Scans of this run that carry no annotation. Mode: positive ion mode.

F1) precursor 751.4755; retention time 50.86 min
183.9997 115
647.4416 221
704.8533 100
705.4898 1000

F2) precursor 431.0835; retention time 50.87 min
201.1098 23
202.2127 23
341.0226 141
342.0471 146
343.0363 1000
359.0094 22
360.1568 24
361.0150 129
413.3730 23

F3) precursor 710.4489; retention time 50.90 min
124.9991 37
184.0722 1000
185.0757 434
186.0765 467
187.0800 115

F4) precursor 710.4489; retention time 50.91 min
184.0581 197
185.0673 104
186.0517 84
187.1471 30
647.4691 1000
692.6735 21

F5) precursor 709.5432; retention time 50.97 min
124.9989 67
184.0722 1000
185.0758 366
186.0766 285
187.0802 35

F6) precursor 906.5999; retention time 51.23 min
309.3778 714
355.0726 216
492.4767 236
651.6230 192
675.9652 237
721.3708 291
722.4106 218
774.9680 192
809.5990 182
848.7599 580
871.0452 230
872.1321 463
888.9178 1000
889.8174 232

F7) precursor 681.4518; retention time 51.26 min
281.2459 71
475.2574 51
494.2502 164
495.2542 230
496.2667 56
497.2689 90
549.3084 69
550.3134 451
551.3160 1000
553.3336 63
606.3759 187
607.3784 898
625.3608 57
663.4410 289

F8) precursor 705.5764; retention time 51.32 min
124.9991 26
184.0723 1000
185.0759 278
186.0766 109

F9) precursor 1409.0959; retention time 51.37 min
685.6611 30
703.0837 38
703.7034 732
704.6774 227
705.7029 164
706.6145 856
717.6736 37
720.5477 95
886.7419 84
887.7749 151
889.0016 272
889.7235 1000
890.6378 24

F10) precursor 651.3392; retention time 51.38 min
295.2600 708
322.0201 384
341.3199 47
371.0706 28
594.2504 27
595.4464 141
632.2192 37
633.6044 252
634.3200 1000

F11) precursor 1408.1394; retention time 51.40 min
685.6259 20
686.6044 27
703.5879 789
704.5913 1000
705.5878 324
717.6274 27
718.6515 51
886.6875 511
887.6719 753
888.6495 290

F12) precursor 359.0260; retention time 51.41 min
121.1624 735
161.0544 314
166.0420 285
189.0830 456
192.0743 687
233.1681 527
250.8806 366
261.1182 306
267.1525 1000
283.2958 405
286.3496 269
297.3123 514
327.3624 704
340.7523 599

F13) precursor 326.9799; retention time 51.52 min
310.9600 9
311.9583 6
326.9828 1000

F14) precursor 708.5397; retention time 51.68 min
124.9990 31
184.0722 1000
185.0757 250
186.0765 102

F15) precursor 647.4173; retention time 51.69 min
479.2319 109
535.2941 713
591.3561 1000
647.4187 701

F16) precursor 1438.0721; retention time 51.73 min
706.6006 907
707.5569 86
720.6162 133
732.6083 1000
733.5909 79
746.6819 138
889.7095 49
915.6720 59
1379.0405 49

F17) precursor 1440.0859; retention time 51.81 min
706.6356 816
707.5278 894
708.4730 203
720.5854 108
721.6185 130
732.6603 821
733.5538 1000
734.4883 238
746.5953 112
747.5895 151
889.6110 44
890.6072 64
916.6527 61
1380.0540 60

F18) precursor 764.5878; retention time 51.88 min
184.0714 348
526.3824 30
577.5827 32
578.7869 51
579.6163 483
623.5640 929
706.5761 1000
746.7715 24

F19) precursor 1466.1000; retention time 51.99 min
732.7405 633
733.6982 1000
734.6437 564
746.6750 81
747.6886 145
748.6807 82
915.7681 31
916.7820 57
917.7557 41
1407.1896 53

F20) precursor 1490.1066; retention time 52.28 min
732.6215 947
733.6161 87
734.6126 47
746.6245 140
756.6557 56
757.7639 133
758.6425 1000
759.2909 24
772.6644 138
915.6663 57
941.8126 53
1431.0779 62

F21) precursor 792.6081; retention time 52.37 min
184.0213 111
605.6054 146
606.7055 224
607.6143 1000
651.5941 116
733.5623 124
734.6096 351

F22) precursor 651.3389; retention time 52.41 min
277.2791 76
295.2602 592
321.9765 310
595.3539 35
632.2087 33
634.1697 1000

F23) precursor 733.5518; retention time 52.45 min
124.9991 26
184.0724 1000
185.0759 250
186.0766 103

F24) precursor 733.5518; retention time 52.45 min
184.0875 1000
185.0831 278
186.0737 107

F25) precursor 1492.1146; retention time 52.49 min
732.6378 608
733.6274 890
734.6051 455
746.6263 79
747.6552 131
748.6366 60
758.6526 623
759.6287 1000
760.6232 562
772.6765 79
773.6472 139
774.6518 97
942.7458 64
1433.0850 93

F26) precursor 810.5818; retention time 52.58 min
184.0457 1000
185.0224 221
186.1216 83
207.9465 62
262.0197 147
283.2631 20
311.2129 22
603.6680 67
625.5747 245
669.5780 60
712.4433 30
723.5916 55
792.7244 111
793.6374 46

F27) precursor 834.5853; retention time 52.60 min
184.0501 1000
185.0326 244
186.0361 93
227.1420 142
309.2625 207
649.5649 138
747.5569 83

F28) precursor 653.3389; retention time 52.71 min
157.1039 61
171.1868 52
185.1437 42
295.3165 310
297.3640 79
322.0152 83
323.1768 51
324.0368 183
341.4077 170
369.2986 86
569.6096 41
597.4186 117
634.9027 111
636.1722 1000

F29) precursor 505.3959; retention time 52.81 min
377.4181 41
392.3847 140
393.3775 43
405.4438 47
445.4429 99
447.5287 92
449.3858 251
450.4374 51
459.5251 84
469.5429 94
475.5306 67
486.4584 41
487.5121 1000
488.4990 134

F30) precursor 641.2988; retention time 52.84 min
249.2759 34
267.3054 498
339.9980 206
585.5646 39
622.6823 60
624.2181 1000

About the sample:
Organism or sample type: Homo sapiens
Mass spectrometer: LTQ Orbitrap Velos
Study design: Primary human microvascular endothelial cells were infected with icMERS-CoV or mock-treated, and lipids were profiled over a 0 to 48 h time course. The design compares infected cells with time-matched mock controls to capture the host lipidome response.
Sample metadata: method: lipidomics, positive mode, HSS T3 column, LTQ Orbitrap Velos; extract: MPLEx chloroform phase (lipids); time: 24 h; material: primary human microvascular endothelial cells; treatment: mock infection
Title: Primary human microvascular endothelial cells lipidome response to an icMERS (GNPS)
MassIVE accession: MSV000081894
